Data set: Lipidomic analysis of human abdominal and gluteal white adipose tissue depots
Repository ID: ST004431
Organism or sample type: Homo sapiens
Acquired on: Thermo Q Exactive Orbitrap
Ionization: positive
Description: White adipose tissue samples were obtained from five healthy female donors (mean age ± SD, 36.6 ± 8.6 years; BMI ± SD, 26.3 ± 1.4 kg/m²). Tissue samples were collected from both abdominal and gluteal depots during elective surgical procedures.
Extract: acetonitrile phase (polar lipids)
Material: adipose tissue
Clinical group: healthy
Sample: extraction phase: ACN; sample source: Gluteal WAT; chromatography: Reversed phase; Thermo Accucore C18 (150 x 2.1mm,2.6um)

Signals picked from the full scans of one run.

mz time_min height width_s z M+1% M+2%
470.8532 0.27 3.2e4 35 - - -
557.4459 0.27 2.4e4 11 - - -
493.1232 0.36 2.3e4 21 - - -
257.1002 0.45 2.1e4 35 - - -
696.5799 0.45 2.0e4 21 - - -
285.1337 0.49 2.0e4 21 - - -
504.8600 0.53 2.5e4 21 - - -
475.3836 0.53 2.1e4 24 - - -
497.4253 0.53 1.9e4 29 - - -
448.3399 0.58 2.5e4 19 - - -
319.2250 0.58 2.5e4 24 - - -
304.1549 0.58 2.3e4 13 - - -
333.3350 0.58 1.9e4 19 - - -
340.2599 0.62 2.6e4 27 - - -
288.1813 0.62 2.3e4 32 - - -
336.1294 0.62 2.2e4 29 - - -
262.9265 0.62 2.1e4 19 - - -
388.2700 0.67 2.3e4 27 - - -
432.2810 0.76 5.7e5 13 - - -
388.2546 0.76 5.4e5 13 - - -
258.2068 0.76 2.2e5 24 - - -
362.9266 0.80 6.1e5 11 - - -
420.8853 0.80 5.2e5 11 - - -
556.8605 0.80 4.1e5 8 - - -
352.8977 0.80 3.1e5 11 - - -
429.2361 0.80 2.8e5 10 - - -
851.7915 0.80 1.8e5 16 - - -
294.9392 0.80 1.7e5 11 - - -
498.9016 0.84 4.5e5 10 - - -
260.1858 0.84 4.0e5 18 - - -
306.2068 0.84 3.2e5 13 - - -
857.4647 0.84 1.5e5 13 - - -
472.3633 0.84 1.2e5 16 - - -
314.2331 0.89 3.5e5 13 - - -
261.2223 0.89 3.2e5 16 - - -
358.2592 0.89 2.6e5 26 - - -
315.1783 0.89 2.4e5 13 - - -
296.1858 0.89 2.1e5 13 - - -
310.2228 0.89 1.6e5 18 - - -
271.1524 0.89 1.5e5 16 - - -
